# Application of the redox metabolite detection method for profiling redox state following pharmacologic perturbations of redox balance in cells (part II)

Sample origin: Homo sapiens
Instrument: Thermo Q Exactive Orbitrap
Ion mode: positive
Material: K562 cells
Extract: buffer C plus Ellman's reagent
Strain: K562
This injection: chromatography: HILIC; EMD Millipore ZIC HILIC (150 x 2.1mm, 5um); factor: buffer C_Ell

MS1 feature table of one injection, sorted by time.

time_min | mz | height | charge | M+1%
0.17 | 74.079 | 2.6e5 | - | -
0.17 | 75.102 | 1.5e5 | - | -
0.24 | 224.881 | 1.0e5 | - | -
0.32 | 172.097 | 5.4e4 | - | -
0.34 | 383.399 | 6.1e4 | - | -
0.39 | 422.383 | 4.9e4 | - | -
0.41 | 319.894 | 5.2e4 | - | -
0.54 | 340.881 | 9.3e4 | - | -
0.56 | 533.386 | 6.1e4 | - | -
0.56 | 337.295 | 6.0e4 | - | -
0.56 | 612.180 | 5.1e4 | - | -
0.59 | 684.200 | 6.3e4 | - | -
0.59 | 226.904 | 5.9e4 | - | -
0.59 | 74.166 | 5.1e4 | - | -
0.59 | 200.164 | 4.9e4 | - | -
0.61 | 502.373 | 5.1e4 | - | -
0.64 | 306.857 | 6.2e4 | - | -
0.66 | 383.398 | 5.6e4 | - | -
0.66 | 144.174 | 5.5e4 | - | -
0.66 | 396.847 | 5.0e4 | - | -
0.79 | 75.102 | 1.0e5 | - | -
0.79 | 256.058 | 5.3e4 | - | -
0.84 | 74.113 | 2.0e5 | - | -
0.86 | 74.114 | 1.7e5 | - | -
0.86 | 561.472 | 5.9e4 | - | -
0.86 | 322.294 | 5.9e4 | - | -
0.86 | 177.044 | 4.9e4 | - | -
0.91 | 144.982 | 4.2e5 | - | -
0.91 | 146.980 | 1.8e5 | - | -
0.91 | 74.104 | 7.5e4 | - | -
0.96 | 142.086 | 6.2e4 | - | -
0.96 | 403.304 | 5.2e4 | - | -
1.05 | 74.105 | 6.0e4 | - | -
1.09 | 74.080 | 1.7e5 | - | -
1.12 | 74.113 | 1.6e5 | - | -
1.12 | 75.102 | 9.1e4 | - | -
1.12 | 121.039 | 5.5e4 | - | -
1.16 | 210.181 | 1.1e5 | - | -
1.16 | 162.149 | 7.1e4 | - | -
1.16 | 151.112 | 7.0e4 | - | -
1.23 | 240.855 | 6.4e4 | - | -
1.23 | 101.060 | 5.0e4 | - | -
1.27 | 225.196 | 5.8e4 | - | -
1.31 | 74.094 | 3.0e5 | - | -
1.31 | 184.889 | 2.5e5 | - | -
1.31 | 162.907 | 1.4e5 | - | -
1.31 | 434.333 | 4.9e4 | - | -
1.31 | 156.138 | 4.9e4 | - | -
1.34 | 224.881 | 1.4e5 | - | -
1.38 | 113.107 | 7.3e5 | - | -
1.38 | 74.103 | 7.5e4 | - | -
1.38 | 290.852 | 6.8e4 | - | -
1.38 | 123.117 | 5.6e4 | - | -
1.41 | 237.196 | 6.4e5 | 1 | 16
1.41 | 74.113 | 1.5e5 | - | -
1.41 | 200.863 | 7.7e4 | - | -
1.41 | 477.397 | 5.0e4 | - | -
1.41 | 304.299 | 4.9e4 | - | -
1.41 | 235.080 | 4.9e4 | - | -
1.45 | 74.098 | 8.2e5 | - | -
1.45 | 74.100 | 1.3e5 | - | -
1.45 | 194.140 | 5.3e4 | - | -
1.45 | 171.100 | 5.0e4 | - | -
1.45 | 399.393 | 4.9e4 | - | -
1.49 | 74.094 | 1.8e5 | - | -
1.49 | 74.060 | 7.2e4 | - | -
1.49 | 368.424 | 6.4e4 | - | -
1.49 | 261.242 | 5.2e4 | - | -
1.52 | 150.112 | 5.9e4 | - | -
1.56 | 74.099 | 3.3e5 | - | -
1.63 | 603.533 | 1.1e6 | - | -
1.63 | 858.595 | 1.0e6 | 1 | 42
1.63 | 738.502 | 9.0e5 | 1 | 37
1.63 | 796.580 | 8.0e5 | 1 | 43
1.63 | 575.502 | 4.7e5 | - | -
1.63 | 700.569 | 3.9e5 | - | -
1.67 | 786.673 | 1.0e6 | - | -
1.67 | 742.534 | 9.7e5 | - | -
1.67 | 89.842 | 9.4e5 | - | -
1.67 | 882.598 | 9.1e5 | - | -
1.67 | 279.158 | 8.6e5 | - | -
1.67 | 89.618 | 7.8e5 | - | -
1.67 | 89.840 | 7.8e5 | - | -
1.67 | 87.175 | 7.6e5 | - | -
1.67 | 86.951 | 7.1e5 | - | -
1.67 | 86.950 | 6.7e5 | - | -
1.67 | 89.616 | 6.7e5 | - | -
1.67 | 700.525 | 6.4e5 | - | -
1.67 | 87.174 | 5.3e5 | - | -
1.67 | 87.621 | 5.2e5 | - | -
1.67 | 92.732 | 4.9e5 | - | -
1.67 | 730.570 | 4.9e5 | - | -
1.67 | 87.287 | 4.2e5 | - | -
1.67 | 90.512 | 4.1e5 | - | -
1.67 | 81.170 | 4.0e5 | - | -
1.67 | 89.728 | 4.0e5 | - | -
1.67 | 92.508 | 3.9e5 | - | -
1.67 | 82.731 | 3.7e5 | - | -
1.67 | 87.063 | 3.7e5 | - | -
1.67 | 81.616 | 3.7e5 | - | -
